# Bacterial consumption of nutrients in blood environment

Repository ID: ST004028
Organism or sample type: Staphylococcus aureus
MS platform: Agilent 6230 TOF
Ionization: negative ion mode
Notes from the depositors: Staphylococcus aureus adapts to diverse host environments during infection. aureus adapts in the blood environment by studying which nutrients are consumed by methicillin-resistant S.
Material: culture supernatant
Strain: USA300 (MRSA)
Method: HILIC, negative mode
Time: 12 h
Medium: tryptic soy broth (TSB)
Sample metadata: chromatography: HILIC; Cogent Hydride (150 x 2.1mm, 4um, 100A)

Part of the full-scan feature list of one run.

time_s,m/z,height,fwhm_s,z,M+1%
310,482.296,2.4e4,5,-,-
310,274.140,1.7e4,5,-,-
311,159.076,4.1e4,4,-,-
311,214.032,3.5e4,4,-,-
311,284.160,3.5e4,4,-,-
311,451.216,3.3e4,4,-,-
311,295.139,3.3e4,3,-,-
311,260.125,2.6e4,3,-,-
311,236.014,2.4e4,5,-,-
311,304.002,2.3e4,5,-,-
311,704.358,2.0e4,3,-,-
311,439.976,1.7e4,5,-,-
311,507.964,1.6e4,4,-,-
311,326.132,1.2e4,5,-,-
311,189.089,1.1e4,4,-,-
311,271.092,1.0e4,3,-,-
311,363.126,9.2e3,3,-,-
311,200.017,6.9e3,6,-,-
311,84.009,5.9e3,5,-,-
312,371.989,2.1e4,5,-,-
312,162.068,2.0e4,4,-,-
312,643.938,1.8e4,4,-,-
312,575.951,1.5e4,4,-,-
312,711.926,1.5e4,4,-,-
312,779.913,1.2e4,4,-,-
312,888.369,5.6e3,4,-,-
313,623.393,6.9e3,43,2,55
314,996.821,4.1e4,45,1,20
314,1064.808,3.7e4,24,1,22
314,1132.796,3.0e4,24,-,-
314,690.878,2.6e4,47,1,17
314,758.866,2.6e4,48,-,-
314,826.853,2.4e4,50,-,-
314,793.362,8.8e3,5,2,144
314,827.356,8.1e3,26,-,-
314,997.323,7.8e3,5,2,104
314,963.332,7.3e3,5,2,66
314,895.343,7.2e3,45,-,-
315,622.891,2.2e4,50,1,17
315,295.051,1.9e4,5,-,-
315,363.039,1.3e4,4,-,-
315,657.387,8.0e3,43,-,-
315,593.218,7.6e3,5,-,-
315,691.380,7.3e3,49,2,62
315,554.904,6.7e3,26,-,-
316,525.230,1.1e4,5,-,-
316,1134.337,1.0e4,8,2,69
316,1100.344,1.0e4,8,1,23
316,1168.332,9.2e3,8,-,-
316,908.321,5.3e3,10,-,-
317,659.970,4.0e4,5,-,-
317,591.983,4.0e4,5,-,-
317,116.071,3.7e4,6,-,-
317,727.957,3.4e4,5,1,14
317,523.995,2.9e4,5,1,15
317,795.945,2.9e4,5,1,17
317,162.074,2.4e4,5,-,-
317,863.932,2.3e4,5,1,24
317,931.920,1.9e4,6,1,25
317,255.131,1.8e4,4,-,-
317,999.907,1.7e4,6,1,25
317,828.395,1.7e4,6,-,-
317,760.408,1.6e4,6,-,-
317,1067.894,1.5e4,6,1,26
317,794.401,1.5e4,6,-,-
317,862.389,1.4e4,6,-,-
317,726.414,1.4e4,6,-,-
317,1135.880,1.3e4,6,1,33
317,692.421,1.3e4,6,-,-
317,391.107,1.2e4,5,-,-
317,998.362,1.2e4,8,-,-
317,1032.358,1.1e4,7,1,24
317,459.093,1.0e4,4,-,-
317,1066.349,1.0e4,8,2,75
317,658.426,9.9e3,6,-,-
317,323.119,9.5e3,5,-,-
317,731.042,8.8e3,4,-,-
317,527.082,8.5e3,4,-,-
317,663.054,7.9e3,4,-,-
317,799.030,7.5e3,4,-,-
317,1101.886,7.4e3,5,-,-
317,930.874,7.0e3,6,-,-
317,428.114,7.0e3,10,-,-
317,1169.876,6.8e3,6,-,-
317,726.897,6.5e3,4,-,-
317,862.883,6.3e3,7,-,-
317,867.017,6.1e3,4,-,-
317,896.886,6.0e3,7,2,60
317,613.205,5.5e3,9,-,-
318,633.324,1.6e4,7,1,44
318,306.918,1.5e4,8,-,-
318,930.375,1.3e4,6,1,22
318,896.382,1.3e4,7,1,28
318,964.371,1.1e4,8,-,-
318,701.311,9.3e3,8,1,31
318,897.925,7.0e3,5,-,-
318,360.125,6.8e3,11,-,-
318,998.864,6.0e3,5,-,-
318,794.888,6.0e3,5,-,-
318,240.927,5.9e3,8,-,-
318,516.078,5.7e3,7,-,-
318,976.308,5.6e3,7,-,-
318,829.942,5.5e3,4,-,-
318,352.149,5.4e3,10,-,-
318,624.433,5.4e3,5,-,-
318,761.950,5.3e3,4,-,-
318,496.102,5.3e3,7,-,-
319,759.369,7.6e3,50,-,-
319,670.228,6.6e3,9,1,39
319,602.241,6.2e3,12,1,41
319,534.254,6.1e3,14,-,-
319,292.053,5.1e3,4,-,-
320,725.374,7.2e3,50,-,-
320,210.087,5.6e3,9,-,-
321,894.840,2.1e4,46,1,19
321,1030.815,1.9e4,17,-,-
321,1166.791,1.7e4,15,1,24
321,861.349,8.6e3,25,-,-
321,1099.303,7.2e3,17,-,-
321,1133.296,7.0e3,16,2,104
321,929.336,7.0e3,38,-,-
322,1098.802,1.5e4,17,-,-
322,1065.310,6.8e3,17,-,-
322,1167.292,6.4e3,15,-,-
322,278.075,5.2e3,8,-,-
323,962.828,1.9e4,20,-,-
324,1031.318,6.5e3,18,-,-
324,1025.803,5.9e3,11,-,-
324,1110.134,5.6e3,12,-,-
326,685.141,9.4e3,11,1,27
327,617.154,2.0e4,11,1,26
327,957.817,5.2e3,11,-,-
330,719.860,6.4e3,15,1,44
330,1093.797,5.5e3,13,-,-
331,957.837,5.9e3,11,-,-
331,787.854,5.9e3,23,-,-
332,244.129,2.6e4,14,1,14
332,312.118,2.1e4,16,-,-
332,380.105,1.9e4,14,1,19
333,448.092,9.7e3,12,-,-
335,1021.628,6.7e3,13,-,-
335,305.078,6.7e3,18,-,-
335,185.092,6.3e3,10,-,-
335,1025.827,5.7e3,12,-,-
335,889.849,5.5e3,8,-,-
335,253.080,5.3e3,12,-,-
336,957.364,8.9e3,13,-,-
336,985.892,8.9e3,11,-,-
336,1189.856,7.1e3,11,-,-
336,295.088,7.0e3,8,-,-
336,1161.327,6.8e3,15,2,75
336,1127.332,6.5e3,13,-,-
336,1195.319,6.3e3,15,-,-
336,172.941,5.9e3,16,-,-
337,238.931,1.4e4,19,-,-
337,441.993,1.2e4,10,-,-
337,713.942,1.1e4,11,1,30
337,849.917,1.1e4,11,-,-
337,645.955,1.0e4,11,-,-
337,787.395,8.4e3,12,-,-
337,509.980,8.4e3,11,-,-
337,363.075,8.0e3,7,-,-
337,1059.346,7.4e3,15,-,-
337,719.407,6.9e3,13,-,-
337,308.916,6.2e3,19,-,-
337,685.413,6.1e3,15,-,-
337,447.192,5.9e3,9,-,-
337,821.856,5.7e3,8,-,-
338,238.029,3.7e4,12,1,10
338,295.140,2.9e4,11,1,19
338,102.055,2.1e4,12,-,-
338,374.005,1.5e4,10,1,19
338,821.389,1.0e4,11,-,-
338,220.071,9.6e3,12,-,-
338,917.905,9.2e3,10,-,-
338,889.376,9.0e3,13,-,-
338,991.358,8.3e3,15,-,-
338,1053.880,8.1e3,10,-,-
338,1025.350,7.5e3,16,-,-
338,148.060,7.5e3,11,-,-
338,1121.868,7.1e3,10,-,-
338,1093.339,7.0e3,15,1,37
338,515.179,5.9e3,11,1,39
338,462.110,5.7e3,12,-,-
338,403.163,5.6e3,30,-,-
338,1093.822,5.6e3,9,-,-
339,306.017,1.9e4,11,-,-
339,781.930,1.2e4,12,-,-
339,238.086,1.1e4,13,-,-
339,577.967,1.0e4,10,-,-
339,923.371,9.1e3,12,-,-
339,855.383,8.1e3,13,-,-
339,753.401,7.8e3,12,-,-
339,582.528,5.1e3,15,-,-
340,201.980,1.7e4,12,1,22
341,326.132,1.2e4,26,-,-
341,394.120,1.0e4,24,-,-
341,461.152,9.0e3,14,-,-
341,462.119,5.7e3,9,-,-
342,258.145,1.9e4,23,-,-
